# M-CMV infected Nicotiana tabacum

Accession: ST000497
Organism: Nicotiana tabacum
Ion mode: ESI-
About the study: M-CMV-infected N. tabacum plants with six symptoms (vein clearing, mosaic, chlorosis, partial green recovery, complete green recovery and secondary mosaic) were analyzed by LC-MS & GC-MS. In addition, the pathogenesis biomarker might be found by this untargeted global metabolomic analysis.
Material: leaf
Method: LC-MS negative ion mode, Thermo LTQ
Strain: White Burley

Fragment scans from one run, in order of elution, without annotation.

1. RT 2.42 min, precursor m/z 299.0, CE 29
88.7 26
100.9 21
112.8 39
118.8 62
130.2 5
130.9 13
142.8 57
149.0 9
161.0 36
179.0 100

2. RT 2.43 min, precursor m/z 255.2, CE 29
179.9 10
211.0 24
212.1 12
228.8 11
234.5 10
235.9 11
237.2 33
238.2 10
241.0 23
255.2 100

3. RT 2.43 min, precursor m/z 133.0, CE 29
101.0 1
114.8 4
133.0 100

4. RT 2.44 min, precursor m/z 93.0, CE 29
92.0 19
92.9 100

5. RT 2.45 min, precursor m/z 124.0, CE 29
61.7 100
79.7 63
104.9 11
123.9 27

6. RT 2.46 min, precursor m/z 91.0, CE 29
58.9 1
89.0 2
90.8 100

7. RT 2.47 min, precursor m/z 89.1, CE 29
88.1 13
88.7 100

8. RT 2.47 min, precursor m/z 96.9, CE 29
52.7 3
96.7 100

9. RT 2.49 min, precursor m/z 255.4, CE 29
210.8 16
222.0 15
222.9 4
226.1 5
232.0 100
233.1 18
237.1 19
237.9 5
255.3 32

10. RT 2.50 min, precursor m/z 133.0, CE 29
114.8 5
132.9 100

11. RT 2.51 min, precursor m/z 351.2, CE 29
112.9 10
230.9 7
249.0 100
250.0 8
333.1 22

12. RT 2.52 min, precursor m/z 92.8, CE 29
60.0 1
72.8 1
92.7 100

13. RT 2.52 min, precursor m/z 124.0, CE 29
61.8 100
79.6 85
104.9 12
123.8 33

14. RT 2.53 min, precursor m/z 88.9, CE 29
70.9 1
75.9 1
88.7 100

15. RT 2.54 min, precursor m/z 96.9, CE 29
52.7 3
96.7 100

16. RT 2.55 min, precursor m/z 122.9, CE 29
58.8 4
77.9 5
90.8 4
92.9 2
93.9 2
95.0 2
103.4 3
104.0 7
105.0 5
122.9 100

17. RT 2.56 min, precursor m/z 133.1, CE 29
88.7 1
100.9 1
102.0 1
114.9 4
133.0 100

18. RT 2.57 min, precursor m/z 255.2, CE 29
193.2 10
211.0 21
215.0 8
224.9 15
226.0 10
230.0 10
232.2 41
235.9 17
237.2 70
255.2 100

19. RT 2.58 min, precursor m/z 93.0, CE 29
72.0 1
73.0 1
92.7 100

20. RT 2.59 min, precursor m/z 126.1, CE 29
125.0 17
126.0 100

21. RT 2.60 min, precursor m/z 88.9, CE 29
70.9 1
88.8 100

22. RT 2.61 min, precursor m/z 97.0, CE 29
52.7 3
96.8 100

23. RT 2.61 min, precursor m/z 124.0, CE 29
61.7 100
79.1 18
79.8 43
105.0 4
123.9 68

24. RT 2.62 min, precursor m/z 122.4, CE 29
59.7 3
61.8 2
77.9 7
103.9 5
104.8 5
122.8 100

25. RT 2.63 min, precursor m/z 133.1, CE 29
88.8 2
113.9 1
114.9 4
132.9 100

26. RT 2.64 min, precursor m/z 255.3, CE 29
193.0 9
210.2 8
211.0 39
225.1 11
228.9 10
235.7 7
237.0 58
238.0 14
242.1 7
255.3 100

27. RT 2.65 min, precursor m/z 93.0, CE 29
74.0 1
90.0 1
92.8 100

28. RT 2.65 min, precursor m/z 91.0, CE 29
89.1 2
90.8 100

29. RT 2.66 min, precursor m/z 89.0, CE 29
71.0 1
88.8 100

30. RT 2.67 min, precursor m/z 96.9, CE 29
52.8 3
96.7 100

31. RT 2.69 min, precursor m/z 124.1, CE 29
61.8 100
79.6 82
103.9 5
104.8 6
123.9 40

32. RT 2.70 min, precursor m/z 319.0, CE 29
138.0 100
181.9 33
183.1 10
184.0 67
257.0 6
275.0 7
301.1 8

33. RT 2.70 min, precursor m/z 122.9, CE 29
58.8 3
59.8 2
77.8 3
78.9 1
93.8 3
103.8 4
105.0 2
105.9 3
122.8 100

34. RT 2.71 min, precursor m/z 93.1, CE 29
91.9 11
92.8 100

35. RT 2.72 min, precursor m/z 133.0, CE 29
88.8 2
100.9 1
114.1 1
114.8 5
132.9 100

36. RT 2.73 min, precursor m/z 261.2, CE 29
124.8 39
169.0 9
187.0 100
188.1 8

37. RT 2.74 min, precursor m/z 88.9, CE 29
88.1 17
88.8 100

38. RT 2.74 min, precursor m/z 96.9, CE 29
52.7 4
96.7 100

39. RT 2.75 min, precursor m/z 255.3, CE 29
171.2 22
192.9 27
210.3 14
211.1 47
227.0 13
228.8 24
236.1 13
237.1 62
238.1 12
255.2 100

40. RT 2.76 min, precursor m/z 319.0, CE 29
122.9 5
138.0 100
182.0 25
183.0 9
183.9 73
257.0 7
275.0 8
301.2 9
318.6 6

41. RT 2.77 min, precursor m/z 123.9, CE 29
61.8 100
79.6 85
91.8 6
103.9 5
104.9 7
123.8 37

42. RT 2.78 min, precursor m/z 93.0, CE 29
73.9 1
92.8 100

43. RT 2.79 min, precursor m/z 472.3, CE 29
326.2 10
454.3 100

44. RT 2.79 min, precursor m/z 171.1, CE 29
124.9 5
126.1 1
127.0 9
128.0 1
152.2 4
153.0 17
154.1 11
171.0 100

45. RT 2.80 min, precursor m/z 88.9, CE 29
88.0 12
88.7 100

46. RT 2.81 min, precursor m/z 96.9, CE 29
52.7 3
96.7 100

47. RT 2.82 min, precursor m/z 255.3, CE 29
170.8 11
209.4 5
211.2 24
225.0 6
233.0 4
236.2 7
237.1 100
240.7 10
255.2 79

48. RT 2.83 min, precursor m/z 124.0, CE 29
61.7 100
79.5 77
91.7 4
104.9 6
123.8 30

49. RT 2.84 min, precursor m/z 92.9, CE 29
90.0 1
92.7 100

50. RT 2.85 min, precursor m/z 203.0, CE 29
171.0 100

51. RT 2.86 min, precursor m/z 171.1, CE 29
124.9 3
126.9 8
152.0 1
152.9 11
154.0 6
171.0 100

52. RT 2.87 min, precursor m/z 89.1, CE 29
87.9 8
88.8 100

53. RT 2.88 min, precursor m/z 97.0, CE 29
52.7 3
96.7 100

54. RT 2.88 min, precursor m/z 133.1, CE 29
60.9 1
88.9 1
114.8 5
132.9 100

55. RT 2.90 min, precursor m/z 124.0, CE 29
61.7 100
79.0 8
79.7 64
105.0 16
123.8 37

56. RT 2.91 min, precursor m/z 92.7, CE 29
91.8 14
92.7 100

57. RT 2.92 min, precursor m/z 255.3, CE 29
170.9 100
172.1 7
211.0 6
237.2 17
238.0 16
255.3 24

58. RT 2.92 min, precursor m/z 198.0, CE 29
181.0 100

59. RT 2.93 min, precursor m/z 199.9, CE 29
181.9 31
182.9 100

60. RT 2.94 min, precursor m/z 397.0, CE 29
198.0 100

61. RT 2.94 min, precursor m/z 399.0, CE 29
198.0 100
199.0 32
199.9 61

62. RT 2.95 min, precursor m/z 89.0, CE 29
88.1 11
88.8 100

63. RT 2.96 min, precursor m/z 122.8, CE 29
58.9 4
59.8 3
77.9 3
78.9 1
92.9 2
103.9 3
107.9 2
122.8 100

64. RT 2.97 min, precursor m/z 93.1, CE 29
74.0 1
92.8 100

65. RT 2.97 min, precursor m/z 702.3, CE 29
487.2 28
488.2 8
519.3 38
520.4 8
626.4 67
627.4 20
670.3 100
671.3 26
684.5 33
685.5 12

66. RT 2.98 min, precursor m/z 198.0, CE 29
181.0 100
181.9 8

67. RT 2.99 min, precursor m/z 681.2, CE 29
357.1 8
519.0 100

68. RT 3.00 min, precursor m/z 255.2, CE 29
171.1 77
210.3 24
211.2 28
223.1 22
227.1 19
236.7 37
237.4 42
238.3 11
240.9 9
255.1 100

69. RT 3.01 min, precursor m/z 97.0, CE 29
52.6 3
96.7 100

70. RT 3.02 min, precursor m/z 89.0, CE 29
70.9 1
88.7 100

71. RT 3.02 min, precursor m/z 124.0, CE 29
61.7 100
79.0 8
79.7 55
104.9 7
123.8 40

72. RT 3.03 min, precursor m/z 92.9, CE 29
91.8 18
92.7 100

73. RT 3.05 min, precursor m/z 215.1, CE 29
197.0 100
198.2 10

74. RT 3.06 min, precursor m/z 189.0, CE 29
144.8 100

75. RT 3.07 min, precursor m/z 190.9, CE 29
146.7 100

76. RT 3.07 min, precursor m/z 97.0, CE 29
52.7 3
96.7 100

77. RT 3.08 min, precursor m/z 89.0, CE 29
71.0 1
88.8 100

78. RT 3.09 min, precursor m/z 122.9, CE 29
58.7 4
77.6 4
90.9 2
94.0 5
104.0 2
107.7 3
122.9 100

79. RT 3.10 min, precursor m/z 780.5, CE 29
613.2 35
645.6 30
720.5 100
721.6 42
735.7 40
748.2 40
749.2 89
755.0 70
761.7 40
763.7 29

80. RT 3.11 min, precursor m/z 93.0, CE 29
91.8 11
92.9 100

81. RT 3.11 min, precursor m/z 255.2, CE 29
170.7 14
211.0 28
223.0 10
229.2 15
232.7 7
235.8 15
237.1 32
238.3 11
241.0 11
255.2 100

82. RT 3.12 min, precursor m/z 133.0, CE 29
87.9 1
89.0 1
100.9 1
114.1 1
115.0 5
133.0 100

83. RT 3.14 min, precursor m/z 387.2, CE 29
113.0 4
118.9 4
142.9 9
158.9 10
161.0 100
178.9 64
189.0 5
207.0 54
224.9 54
369.1 9

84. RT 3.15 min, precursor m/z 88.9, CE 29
59.0 1
76.0 1
88.7 100

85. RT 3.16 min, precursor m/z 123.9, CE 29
61.7 100
78.8 7
79.7 77
90.7 4
104.9 10
123.9 55

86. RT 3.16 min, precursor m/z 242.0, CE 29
225.0 100
225.9 5

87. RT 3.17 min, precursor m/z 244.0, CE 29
225.9 10
226.9 100
227.9 8

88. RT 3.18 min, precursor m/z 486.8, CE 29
225.0 5
227.1 5
242.0 100
242.9 10
243.8 88

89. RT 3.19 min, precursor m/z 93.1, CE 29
73.9 1
92.8 100

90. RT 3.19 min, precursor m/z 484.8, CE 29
224.9 5
241.9 100

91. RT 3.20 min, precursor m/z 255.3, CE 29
96.7 9
192.0 7
211.1 37
212.0 8
223.1 8
224.9 12
226.3 7
237.1 50
237.9 10
255.3 100

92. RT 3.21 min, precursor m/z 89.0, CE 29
87.9 9
88.8 100

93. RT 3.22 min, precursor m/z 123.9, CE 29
59.7 6
61.6 100
79.6 69
90.9 5
104.8 7
123.9 53

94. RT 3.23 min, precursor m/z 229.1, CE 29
129.9 65
131.0 4
185.1 100
186.2 9

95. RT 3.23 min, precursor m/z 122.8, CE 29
59.8 2
77.8 5
90.7 3
103.9 7
104.7 4
122.8 100

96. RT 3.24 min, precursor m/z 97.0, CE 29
52.9 2
96.7 100

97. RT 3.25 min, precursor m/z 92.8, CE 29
91.9 18
92.9 100

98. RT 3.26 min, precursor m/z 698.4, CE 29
666.4 100
667.4 35

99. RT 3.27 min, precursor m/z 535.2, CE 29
373.2 100
503.3 12

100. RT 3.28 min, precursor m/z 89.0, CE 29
74.9 1
75.9 1
88.7 100
